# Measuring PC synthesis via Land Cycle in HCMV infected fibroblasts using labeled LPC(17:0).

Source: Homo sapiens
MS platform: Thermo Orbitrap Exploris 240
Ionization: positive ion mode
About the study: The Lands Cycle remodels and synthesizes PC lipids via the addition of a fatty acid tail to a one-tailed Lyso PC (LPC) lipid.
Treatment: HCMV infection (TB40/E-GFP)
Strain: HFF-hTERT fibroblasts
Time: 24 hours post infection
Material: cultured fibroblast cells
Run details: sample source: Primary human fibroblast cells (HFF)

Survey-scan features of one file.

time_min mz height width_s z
10.41 990.282 5.4e4 4 2
10.41 991.781 5.4e4 4 -
10.42 1202.334 5.1e5 4 1
10.44 1471.037 1.4e5 10 1
10.44 1476.996 7.5e4 9 -
10.44 914.780 6.3e4 16 -
10.45 752.676 6.1e4 16 -
10.48 655.566 1.4e5 5 1
10.48 896.748 1.2e5 4 1
10.49 812.654 1.5e5 4 1
10.49 795.628 8.1e4 3 -
10.49 1475.992 7.8e4 12 -
10.55 681.581 1.6e5 6 1
10.57 1451.992 1.2e5 9 1
10.57 1473.975 5.3e4 16 1
10.59 1447.037 1.5e5 12 1
10.59 764.675 5.3e4 10 1
10.60 660.569 2.6e5 4 1
10.60 744.663 1.1e5 4 1
10.60 665.524 9.5e4 5 -
10.60 1027.291 6.4e4 4 2
10.60 840.791 5.8e4 6 -
10.60 632.634 5.3e4 4 -
10.61 838.785 3.6e5 5 -
10.61 759.646 1.5e5 5 1
10.66 1478.008 7.8e4 10 1
10.66 1475.059 5.8e4 12 -
10.70 1473.052 1.2e5 12 1
10.71 1276.353 4.4e5 4 1
10.74 759.646 2.8e5 6 1
10.74 796.738 1.4e5 6 1
10.75 775.620 5.9e4 6 -
10.77 824.769 1.8e5 6 1
10.79 740.676 1.7e5 16 1
10.83 685.435 6.7e4 126 1
10.89 850.785 1.1e5 7 1
10.89 897.693 8.8e4 5 1
10.90 892.738 2.9e5 6 1
10.90 976.832 1.5e5 6 1
10.90 766.691 1.3e5 7 1
10.93 1475.067 7.8e4 12 1
10.97 1101.311 7.8e4 3 2
11.00 1350.372 4.4e5 4 1
11.00 792.707 1.4e5 11 1
11.00 876.800 1.2e5 12 -
11.03 866.722 5.3e4 7 1
11.08 780.707 1.1e5 9 -
11.08 877.804 6.9e4 12 -
11.09 864.800 8.5e4 7 -
11.09 497.382 7.7e4 100 -
11.12 787.692 5.4e4 4 -
11.15 781.710 6.3e4 11 -
11.16 818.722 1.1e5 19 -
11.18 899.708 6.1e5 6 1
11.18 964.831 2.5e5 6 1
11.18 936.800 1.8e5 5 1
11.18 915.682 1.7e5 6 1
11.18 976.832 9.5e4 11 -
11.18 921.764 9.2e4 7 -
11.18 950.816 6.8e4 5 1
11.19 866.816 2.4e5 7 1
11.20 782.722 5.2e5 7 1
11.20 787.678 1.2e5 5 1
11.22 806.722 1.0e5 11 1
11.22 569.366 8.7e4 39 -
11.23 863.690 4.0e5 4 1
11.23 950.795 3.0e5 4 1
11.23 278.245 1.6e5 141 -
11.23 922.764 1.6e5 5 1
11.23 907.727 1.5e5 4 1
11.23 901.646 8.2e4 3 1
11.23 773.662 7.7e4 4 1
11.23 936.779 6.3e4 4 1
11.25 885.672 4.6e5 4 1
11.25 768.707 4.0e5 4 1
11.25 852.800 2.4e5 6 1
11.26 1424.390 2.6e5 4 1
11.26 942.753 5.4e4 7 1
11.27 636.571 9.4e4 4 1
11.29 617.526 1.5e5 8 1
11.29 720.665 1.4e5 6 1
11.29 641.526 1.2e5 7 1
11.29 819.726 7.3e4 17 -
11.33 1175.829 1.0e5 4 -
11.34 794.722 6.5e5 6 1
11.34 799.678 1.8e5 7 1
11.34 902.816 9.0e4 27 -
11.34 864.800 8.9e4 7 1
11.34 832.738 7.0e4 16 -
11.34 836.769 6.1e4 5 -
11.34 837.773 5.4e4 5 -
11.35 878.816 4.7e5 6 1
11.35 868.738 2.4e5 5 1
11.35 363.157 1.1e5 237 -
11.35 441.298 6.7e4 35 -
11.37 760.584 5.5e5 3 1
11.37 788.616 4.1e5 3 1
11.37 786.600 3.1e5 3 1
11.37 813.684 1.1e5 5 -
11.37 810.600 1.1e5 5 -
11.37 732.553 1.1e5 3 -
11.37 607.566 6.5e4 3 -
11.37 813.619 6.2e4 7 -
11.37 503.414 5.7e4 9 -
11.37 873.693 5.6e4 7 -
11.37 874.696 5.4e4 5 -
11.38 769.673 7.1e4 37 -
11.40 875.708 3.9e5 6 1
11.40 940.830 1.6e5 9 1
11.40 891.682 1.1e5 5 1
11.40 912.800 1.1e5 5 1
11.40 918.753 8.6e4 7 1
11.40 617.466 5.3e4 22 -
11.41 766.580 5.4e4 33 -
11.42 849.693 6.4e4 7 1
11.42 551.356 5.7e4 78 -
11.44 844.737 2.0e5 8 1
11.44 841.667 6.3e4 10 1
11.44 898.820 5.5e4 8 -
11.45 825.693 2.3e5 8 1
11.45 929.835 1.0e5 5 -
11.45 599.503 6.4e4 7 -
11.45 910.785 6.0e4 8 -
11.45 969.712 6.0e4 10 1
11.45 792.758 5.4e4 4 -
11.46 978.847 6.6e5 8 1
11.46 917.698 6.1e5 6 1
11.46 923.779 4.1e5 5 1
11.46 952.832 2.8e5 12 1
11.46 968.769 2.8e5 5 1
11.46 866.816 1.6e5 10 1
11.46 1053.866 1.5e5 3 -
11.46 890.816 1.4e5 8 1
11.46 1052.863 1.1e5 4 -
11.46 442.295 6.3e4 39 -
11.46 470.369 5.8e4 37 -
11.46 573.440 5.6e4 23 -
11.48 862.784 8.6e4 10 1
11.49 1213.838 8.0e4 4 -
11.51 209.117 5.2e5 74 -
11.51 709.531 5.0e5 4 1
11.51 758.680 4.5e5 4 1
11.51 730.649 3.4e5 4 1
11.51 715.613 1.3e5 4 1
11.51 744.665 1.2e5 4 -
11.51 745.668 9.3e4 3 -
11.52 924.836 1.4e5 9 1
11.52 306.277 1.4e5 149 -
11.52 492.426 6.6e4 123 -
11.52 889.804 6.1e4 16 -
11.52 1025.957 5.7e4 7 1
11.53 1499.410 3.6e5 4 1
11.53 1498.409 2.4e5 4 -
11.53 548.358 5.3e4 45 -
11.55 994.784 1.8e5 5 1
11.55 944.769 1.4e5 5 1
11.55 813.694 1.0e5 7 1
11.55 1028.862 6.9e4 11 -
11.55 429.240 6.1e4 48 -
11.56 930.847 5.8e5 11 1
11.56 808.738 3.3e5 7 1
11.56 1004.863 2.6e5 7 1
11.56 892.831 2.5e5 7 -
11.56 851.708 2.4e5 11 1
11.56 916.832 1.3e5 12 1
11.56 631.542 1.3e5 5 -
11.56 1078.879 8.5e4 5 1
11.56 888.800 7.0e4 18 -
11.56 683.318 6.4e4 104 -
11.57 920.768 4.8e5 7 1
11.57 925.724 1.4e5 7 1
11.57 460.306 9.1e4 21 1
11.57 882.753 7.1e4 5 -
11.57 724.527 6.9e4 7 -
11.57 867.683 6.6e4 11 1
11.57 282.279 5.8e4 10 -
11.59 708.665 1.7e5 5 1
11.59 680.633 1.2e5 5 1
11.59 409.162 9.4e4 115 -
11.59 371.358 8.3e4 4 -
11.60 638.587 4.4e5 4 1
11.60 669.558 4.2e5 8 1
11.60 664.602 3.9e5 9 1
11.60 970.785 3.6e5 6 1
11.60 659.516 2.2e5 5 1
11.60 1264.096 8.4e4 3 -
11.60 685.531 6.7e4 7 -
11.60 720.665 6.2e4 5 -
11.60 858.753 5.9e4 17 1
11.60 502.293 5.5e4 8 -
11.62 975.740 1.0e5 5 -
11.62 1132.863 7.1e4 7 -
11.62 900.800 5.7e4 13 1
11.63 1054.879 1.3e5 7 1
11.63 379.131 5.4e4 12 -
11.64 894.847 1.9e5 5 1
11.66 810.754 2.9e5 7 -
11.66 918.847 2.6e5 7 -
11.66 425.174 1.1e5 228 -
11.66 225.196 5.9e4 56 -
